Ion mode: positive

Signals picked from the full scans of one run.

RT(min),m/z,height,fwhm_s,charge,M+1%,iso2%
1.76,380.839,4.5e1,15,-,-,-
1.76,149.021,3.0e1,9,-,-,-
1.76,124.040,3.0e1,4,-,-,-
1.76,161.968,2.4e1,4,-,-,-
1.77,270.092,7.7e1,4,-,-,-
1.78,382.835,4.0e1,5,-,-,-
1.78,241.151,2.6e1,3,-,-,-
1.78,383.842,3.1e1,3,-,-,-
1.79,456.863,2.9e1,7,-,-,-
1.80,199.938,3.9e1,3,-,-,-
1.80,419.854,2.9e1,2,-,-,-
1.81,287.965,4.6e1,7,-,-,-
1.81,116.952,3.5e1,5,-,-,-
1.81,463.888,2.6e1,3,-,-,-
1.82,216.980,6.7e1,7,-,-,-
1.82,457.862,4.0e1,3,-,-,-
1.82,319.979,2.9e1,5,-,-,-
1.83,294.971,8.1e1,6,-,-,-
1.83,305.986,6.2e1,5,-,-,-
1.83,418.849,5.5e1,6,-,-,-
1.83,420.853,5.1e1,5,-,-,-
1.83,308.083,3.7e1,4,-,-,-
1.83,413.017,3.5e1,5,-,-,-
1.83,298.084,2.9e1,6,-,-,-
1.83,172.992,2.7e1,5,-,-,-
1.83,175.982,2.6e1,7,-,-,-
1.83,378.840,2.5e1,7,-,-,-
1.84,220.954,6.0e1,5,-,-,-
1.84,226.985,4.1e1,6,-,-,-
1.84,414.850,3.9e1,5,-,-,-
1.84,307.981,3.0e1,5,-,-,-
1.84,452.863,2.6e1,5,-,-,-
1.84,461.885,2.6e1,5,-,-,-
1.84,218.962,8.8e1,5,-,-,-
1.84,307.073,7.2e1,4,-,-,-
1.84,165.053,7.0e1,5,-,-,-
1.84,189.954,6.4e1,8,-,-,-
1.84,136.074,4.2e1,5,-,-,-
1.84,422.854,3.7e1,3,-,-,-
1.84,346.050,2.6e1,3,-,-,-
1.85,219.969,5.6e1,8,-,-,-
1.85,416.847,5.1e1,5,-,-,-
1.85,185.967,4.3e1,4,-,-,-
1.85,199.935,4.2e1,6,-,-,-
1.85,308.972,3.9e1,7,-,-,-
1.85,413.838,2.5e1,4,-,-,-
1.87,318.060,6.1e1,4,-,-,-
1.89,318.056,5.9e1,6,-,-,-
1.90,201.974,2.4e1,11,-,-,-
1.91,116.954,3.2e1,3,-,-,-
1.92,139.986,8.6e1,44,-,-,-
1.92,126.965,2.5e1,8,-,-,-
1.93,182.961,8.6e1,16,-,-,-
1.93,223.065,3.0e1,5,-,-,-
1.93,341.812,2.6e1,4,-,-,-
1.94,383.837,5.1e1,21,-,-,-
1.95,147.940,6.1e1,5,-,-,-
1.95,185.982,3.2e1,8,-,-,-
1.95,121.064,2.8e1,6,-,-,-
1.95,146.059,2.6e1,8,-,-,-
1.95,138.978,6.2e1,8,-,-,-
1.95,210.058,6.2e1,3,-,-,-
1.95,505.986,5.5e1,3,-,-,-
1.95,428.027,4.7e1,4,-,-,-
1.95,511.980,3.5e1,3,-,-,-
1.95,241.148,2.8e1,12,-,-,-
1.95,118.958,2.4e1,7,-,-,-
1.96,192.050,5.3e1,6,-,-,-
1.96,372.108,5.1e1,4,-,-,-
1.96,160.078,4.6e1,4,-,-,-
1.96,379.842,2.9e1,9,-,-,-
1.97,378.837,2.9e1,11,-,-,-
1.97,265.986,2.8e1,3,-,-,-
1.98,147.049,3.8e1,5,-,-,-
1.98,386.835,3.5e1,6,-,-,-
1.98,108.962,2.4e1,11,-,-,-
2.00,149.936,5.1e1,4,-,-,-
2.00,152.054,3.8e1,4,-,-,-
2.00,144.963,2.8e1,7,-,-,-
2.00,201.974,2.8e1,10,-,-,-
2.02,114.956,7.8e1,10,-,-,-
2.02,385.838,3.8e1,6,-,-,-
2.03,140.032,9.4e1,5,-,-,-
2.03,385.834,3.1e1,4,-,-,-
2.04,161.969,2.6e1,15,-,-,-
2.06,147.937,6.5e1,8,-,-,-
2.06,281.048,4.1e1,24,-,-,-
2.06,178.989,3.5e1,17,-,-,-
2.06,223.065,2.9e1,5,-,-,-
2.06,379.844,2.6e1,4,-,-,-
2.08,156.969,2.4e1,5,-,-,-
2.09,384.836,5.0e1,18,-,-,-
2.10,381.838,3.5e1,9,-,-,-
2.11,185.986,2.9e1,4,-,-,-
2.11,114.958,7.1e1,20,-,-,-
2.11,116.956,4.2e1,5,-,-,-
2.11,195.066,3.9e1,5,-,-,-
2.12,180.086,9.5e1,4,-,-,-
2.12,342.135,9.1e1,3,-,-,-
2.13,386.831,3.7e1,7,-,-,-
2.14,388.837,2.6e1,4,-,-,-
2.15,128.950,6.7e1,34,-,-,-
2.15,380.836,5.6e1,37,-,-,-
2.15,379.838,3.1e1,4,-,-,-
2.16,182.961,6.6e1,16,1,20,-
2.16,385.832,3.7e1,4,-,-,-
2.16,119.958,2.5e1,5,-,-,-
2.16,243.931,9.9e1,5,-,-,-
2.16,112.015,7.0e1,5,-,-,-
2.16,125.964,5.8e1,18,-,-,-
2.17,245.924,4.7e1,5,-,-,-
2.17,298.081,2.7e1,10,-,-,-
2.18,186.980,9.3e1,4,-,-,-
2.18,142.989,6.4e1,54,-,-,-
2.19,149.932,4.9e1,16,-,-,-
2.20,254.156,9.2e1,5,-,-,-
2.20,341.816,2.4e1,5,-,-,-
2.21,178.989,3.9e1,12,-,-,-
2.21,126.965,2.6e1,11,-,-,-
2.22,119.962,2.6e1,6,-,-,-
2.22,382.831,4.6e1,4,-,-,-
2.22,100.955,2.7e1,4,-,-,-
2.23,323.061,4.9e1,3,-,-,-
2.23,418.123,3.0e1,4,-,-,-
2.24,147.936,6.9e1,4,-,-,-
2.24,323.057,2.8e1,6,-,-,-
2.24,144.965,2.3e1,4,-,-,-
2.25,118.961,2.4e1,13,-,-,-
2.26,388.849,2.7e1,4,-,-,-
2.27,286.136,3.9e1,6,-,-,-
2.27,379.843,2.5e1,7,-,-,-
2.28,439.066,6.9e1,6,-,-,-
2.29,297.077,4.5e1,3,-,-,-
2.29,403.018,3.6e1,4,-,-,-
2.29,100.959,3.0e1,6,-,-,-
2.29,441.054,2.8e1,5,-,-,-
2.29,231.977,2.6e1,2,-,-,-
2.29,122.007,2.3e1,6,-,-,-
2.30,184.016,4.0e1,6,-,-,-
2.30,156.968,2.4e1,4,-,-,-
2.31,147.936,5.7e1,4,-,-,-
2.31,119.958,2.6e1,6,-,-,-
2.31,378.834,2.5e1,17,-,-,-
2.31,135.969,2.3e1,18,-,-,-
2.32,186.979,8.9e1,4,-,-,-
2.32,168.046,4.9e1,4,-,-,-
2.32,180.017,4.8e1,6,-,-,-
2.32,382.838,4.5e1,3,-,-,-
2.32,381.836,3.5e1,12,-,-,-
2.32,101.040,2.9e1,6,-,-,-
2.32,148.058,2.5e1,8,-,-,-
2.33,131.011,5.6e1,6,-,-,-
2.33,129.036,5.4e1,6,-,-,-
2.33,245.984,4.5e1,6,-,-,-
2.33,262.988,3.9e1,4,-,-,-
2.33,290.980,3.5e1,6,-,-,-
2.33,521.998,3.1e1,3,-,-,-
2.33,393.036,2.5e1,4,-,-,-
2.33,132.007,2.4e1,5,-,-,-
2.33,111.018,3.9e1,6,-,-,-
2.34,209.043,7.0e1,3,-,-,-
2.34,180.065,3.9e1,5,-,-,-
2.34,177.052,3.5e1,38,-,-,-
2.34,227.076,3.1e1,5,-,-,-
2.35,194.992,6.4e1,3,-,-,-
2.35,234.054,4.1e1,4,-,-,-
2.35,281.044,3.4e1,3,-,-,-
2.35,146.996,2.8e1,4,-,-,-
2.35,259.982,2.8e1,2,-,-,-
2.36,189.993,7.3e1,3,-,-,-
2.36,164.071,2.8e1,3,-,-,-
2.36,155.973,2.7e1,6,-,-,-
2.38,178.988,4.1e1,9,-,-,-
2.38,386.834,4.0e1,12,-,-,-
2.38,385.839,3.5e1,9,-,-,-
2.38,100.960,2.8e1,8,-,-,-
2.39,380.842,5.1e1,11,-,-,-
2.39,119.959,2.5e1,3,-,-,-
2.40,177.055,4.2e1,4,-,-,-
2.41,125.965,5.2e1,30,-,-,-
2.44,297.079,5.0e1,15,-,-,-
2.44,266.148,3.7e1,4,-,-,-
2.44,534.954,9.1e1,3,-,-,-
2.44,538.973,4.2e1,2,-,-,-
2.44,526.974,3.0e1,6,-,-,-
2.45,386.102,7.6e1,3,-,-,-
2.45,126.971,2.5e1,4,-,-,-
2.46,395.188,2.9e1,3,-,-,-
2.47,386.842,4.0e1,5,-,-,-
2.47,291.109,2.6e1,3,-,-,-
2.49,131.051,5.1e1,4,-,-,-
2.49,147.062,4.2e1,8,-,-,-
2.49,371.086,2.5e1,7,-,-,-
2.50,224.056,4.6e1,5,-,-,-
2.50,223.985,2.3e1,8,-,-,-
2.51,368.080,5.4e1,5,-,-,-
2.51,538.965,4.4e1,6,-,-,-
2.51,177.051,4.0e1,7,-,-,-
2.51,369.102,3.4e1,6,-,-,-
2.51,401.093,3.3e1,4,-,-,-
2.51,281.048,3.1e1,3,-,-,-
2.51,205.043,2.3e1,7,-,-,-
2.52,145.047,4.3e1,5,-,-,-
2.53,536.961,9.1e1,9,-,-,-
2.53,524.973,7.5e1,10,-,-,-
2.53,319.999,4.2e1,3,-,-,-
2.53,237.028,3.0e1,5,-,-,-
2.53,367.087,2.5e1,6,-,-,-
2.54,534.954,9.7e1,5,1,36,-
2.54,177.055,4.2e1,5,-,-,-
2.54,145.052,3.4e1,4,-,-,-
2.54,162.054,2.4e1,9,-,-,-
2.55,271.878,2.9e1,5,-,-,-
2.55,379.837,2.5e1,6,-,-,-
2.55,434.858,3.9e1,5,-,-,-
2.55,383.837,3.9e1,10,-,-,-
2.55,163.980,3.0e1,5,-,-,-
2.56,432.855,4.1e1,5,-,-,-
2.57,265.995,7.3e1,3,-,-,-
2.57,435.016,6.6e1,2,-,-,-
2.57,267.992,3.6e1,4,-,-,-
2.57,381.836,3.6e1,14,-,-,-
2.58,384.011,4.2e1,5,-,-,-
2.58,269.881,3.5e1,5,-,-,-
2.59,384.111,8.0e1,3,-,-,-
2.59,178.088,7.9e1,3,-,-,-
2.59,133.974,5.5e1,166,-,-,-
2.59,281.045,2.5e1,4,-,-,-
2.59,195.122,2.3e1,3,-,-,-
2.60,194.081,4.8e1,4,-,-,-
2.60,161.062,4.6e1,3,-,-,-
2.60,111.015,3.3e1,7,-,-,-
2.60,385.837,3.2e1,8,-,-,-
2.60,118.959,2.5e1,8,-,-,-
2.60,108.963,2.4e1,6,-,-,-
2.61,382.834,4.7e1,18,-,-,-
2.61,112.958,2.7e1,7,-,-,-
2.62,186.982,7.4e1,4,-,-,-
2.63,111.018,5.1e1,11,-,-,-
2.63,135.970,2.4e1,12,-,-,-
2.64,130.966,5.6e1,74,-,-,-
2.64,202.112,2.8e1,2,-,-,-
2.64,100.958,2.6e1,15,-,-,-
2.65,119.957,2.9e1,11,-,-,-
2.65,377.832,2.3e1,4,-,-,-
2.66,307.970,3.4e1,3,-,-,-
2.66,193.014,2.3e1,2,-,-,-
2.66,433.121,5.8e1,3,-,-,-
2.66,177.052,3.9e1,7,-,-,-
2.66,195.026,3.1e1,3,-,-,-
2.67,177.056,3.9e1,7,-,-,-
2.68,179.031,4.9e1,4,-,-,-
2.68,158.081,2.9e1,5,-,-,-
2.69,179.035,6.9e1,5,-,-,-
2.69,206.043,6.3e1,3,-,-,-
2.70,384.837,4.1e1,9,-,-,-
2.70,281.047,2.9e1,5,-,-,-
2.70,385.839,2.8e1,5,-,-,-
2.71,471.097,9.0e1,3,-,-,-
2.71,149.933,5.6e1,43,-,-,-
2.71,119.960,3.5e1,15,-,-,-
2.72,380.835,4.8e1,4,-,-,-
2.72,341.125,2.7e1,3,-,-,-
2.73,386.829,3.2e1,4,-,-,-
2.73,185.985,2.7e1,14,-,-,-
2.73,524.140,2.5e1,4,-,-,-
2.74,182.962,6.9e1,25,-,-,-
2.74,116.963,3.8e1,6,-,-,-
2.74,126.968,3.2e1,16,-,-,-
2.74,161.971,2.6e1,5,-,-,-
2.74,108.961,2.5e1,17,-,-,-
2.76,124.957,2.7e1,20,-,-,-
2.77,147.933,5.5e1,19,-,-,-
2.77,453.047,4.6e1,6,-,-,-
2.77,156.966,2.4e1,5,-,-,-
2.78,220.079,8.6e1,5,-,-,-
2.79,188.108,9.0e1,4,-,-,-
2.79,400.140,8.9e1,4,-,-,-
2.79,294.006,7.4e1,4,-,-,-
2.79,111.018,5.6e1,10,-,-,-
2.79,456.055,5.2e1,2,-,-,-
2.79,371.024,5.1e1,3,-,-,-
2.79,382.838,4.6e1,27,-,-,-
2.79,319.122,4.5e1,3,-,-,-
2.79,386.832,3.3e1,5,-,-,-
2.80,534.015,6.6e1,4,-,-,-
2.80,296.001,5.5e1,4,-,-,-
2.80,380.841,4.7e1,12,-,-,-
2.80,297.081,4.4e1,8,-,-,-
2.81,339.049,3.8e1,4,-,-,-
2.84,186.982,6.0e1,7,-,-,-
2.84,100.962,2.3e1,4,-,-,-
2.85,137.962,5.5e1,7,-,-,-
2.85,149.021,3.3e1,16,-,-,-
2.86,177.052,4.4e1,23,-,-,-
2.86,380.833,3.8e1,13,-,-,-
2.86,383.830,3.6e1,11,-,-,-
2.86,126.966,3.4e1,11,-,-,-
2.86,135.971,2.3e1,9,-,-,-
2.87,186.956,9.1e1,7,-,-,-
2.87,140.951,8.6e1,53,-,-,-
2.87,116.958,3.8e1,6,-,-,-
2.88,381.833,3.3e1,17,-,-,-
2.88,142.990,5.0e1,3,-,-,-
2.88,383.837,3.7e1,8,-,-,-
2.91,157.975,4.9e1,3,-,-,-
2.91,130.065,4.4e1,3,-,-,-
2.91,159.965,3.8e1,6,-,-,-
2.92,289.991,5.6e1,3,-,-,-
2.92,284.987,4.1e1,4,-,-,-
2.94,385.834,3.4e1,8,-,-,-
2.95,146.061,2.8e1,3,-,-,-
2.96,147.937,6.7e1,23,-,-,-
2.96,386.835,3.9e1,16,1,34,-
2.96,471.191,2.9e1,4,-,-,-
2.97,125.964,6.9e1,32,-,-,-
2.97,379.840,2.5e1,7,-,-,-
2.98,142.986,5.2e1,13,-,-,-
2.98,100.960,3.4e1,8,-,-,-
2.99,114.959,6.4e1,30,-,-,-
2.99,149.025,2.7e1,3,-,-,-
2.99,182.963,6.7e1,13,-,-,-
2.99,591.012,4.4e1,3,-,-,-
3.00,469.135,5.1e1,3,-,-,-
3.00,178.035,3.7e1,3,-,-,-
3.00,160.079,3.2e1,4,-,-,-
3.00,364.001,3.0e1,3,-,-,-
3.00,451.127,2.9e1,3,-,-,-
3.00,339.807,2.3e1,5,-,-,-
3.01,281.048,2.9e1,16,-,-,-
3.02,118.959,2.5e1,8,-,-,-
3.04,493.974,5.4e1,5,-,-,-
3.04,385.839,3.2e1,7,-,-,-
3.04,383.834,2.9e1,4,-,-,-
3.04,126.967,2.8e1,24,-,-,-
3.05,477.977,9.6e1,4,-,-,-
3.05,479.971,6.9e1,3,-,-,-
3.05,495.961,2.9e1,6,-,-,-
3.05,267.895,2.4e1,5,-,-,-
3.08,297.079,5.6e1,39,-,-,-
3.08,149.931,5.3e1,8,-,-,-
3.09,381.065,9.7e1,3,1,18,45
3.09,149.023,3.2e1,4,-,-,-
3.10,140.951,8.3e1,38,-,-,-
3.10,142.990,4.0e1,9,-,-,-
3.10,124.958,2.5e1,10,-,-,-
3.10,187.982,2.4e1,6,-,-,-
3.10,384.835,3.9e1,11,-,-,-
3.10,313.902,2.3e1,5,-,-,-
3.12,139.987,8.2e1,56,-,-,-
3.12,388.998,6.6e1,3,-,-,-
3.13,154.025,6.4e1,3,-,-,-
3.13,386.012,3.8e1,2,-,-,-
3.13,382.021,3.3e1,3,-,-,-
3.13,155.033,2.5e1,4,-,-,-
3.14,425.045,7.2e1,5,-,-,-
3.14,339.984,5.8e1,3,-,-,-
3.14,209.090,5.8e1,4,-,-,-
3.14,384.026,5.6e1,4,-,-,-
3.14,192.065,4.5e1,4,-,-,-
3.15,191.033,6.2e1,3,-,-,-
3.15,413.138,6.0e1,3,-,-,-
3.15,383.841,3.4e1,13,-,-,-
3.15,381.838,2.4e1,7,-,-,-
3.16,140.046,4.1e1,3,-,-,-
3.16,486.039,4.1e1,4,-,-,-
3.16,484.028,3.1e1,2,-,-,-
3.19,307.162,4.1e1,3,-,-,-
3.19,281.049,2.5e1,15,-,-,-
3.20,333.142,2.6e1,4,-,-,-
3.20,131.048,8.4e1,3,-,-,-
3.20,163.075,7.3e1,2,-,-,-
3.20,182.962,6.8e1,9,-,-,-
3.20,447.052,5.3e1,2,-,-,-
3.20,180.076,3.1e1,3,-,-,-
3.21,280.024,3.7e1,4,-,-,-
3.22,119.958,2.9e1,33,-,-,-
3.23,100.963,2.9e1,5,-,-,-
3.23,133.929,2.3e1,11,-,-,-
3.23,313.902,2.3e1,8,-,-,-
3.25,178.989,4.7e1,46,-,-,-
3.26,128.951,6.4e1,53,-,-,-
3.26,380.837,4.1e1,19,-,-,-
3.26,147.933,7.4e1,4,-,-,-
3.26,100.958,3.4e1,5,-,-,-
3.26,116.970,3.0e1,5,-,-,-
3.27,382.832,4.2e1,8,-,-,-
3.28,114.956,4.2e1,3,-,-,-
3.28,386.834,3.3e1,4,-,-,-
3.29,149.929,4.8e1,5,-,-,-
3.29,135.969,3.3e1,2,-,-,-
3.29,108.962,2.6e1,7,-,-,-
3.31,388.843,2.9e1,7,-,-,-
3.31,751.155,7.3e1,3,-,-,-
3.31,376.982,4.7e1,3,-,-,-
3.31,387.982,4.1e1,4,-,-,-
3.31,463.076,3.2e1,3,-,-,-
3.32,218.118,9.7e1,4,-,-,-
3.32,379.982,6.8e1,3,-,-,-
3.32,589.038,6.0e1,3,-,-,-
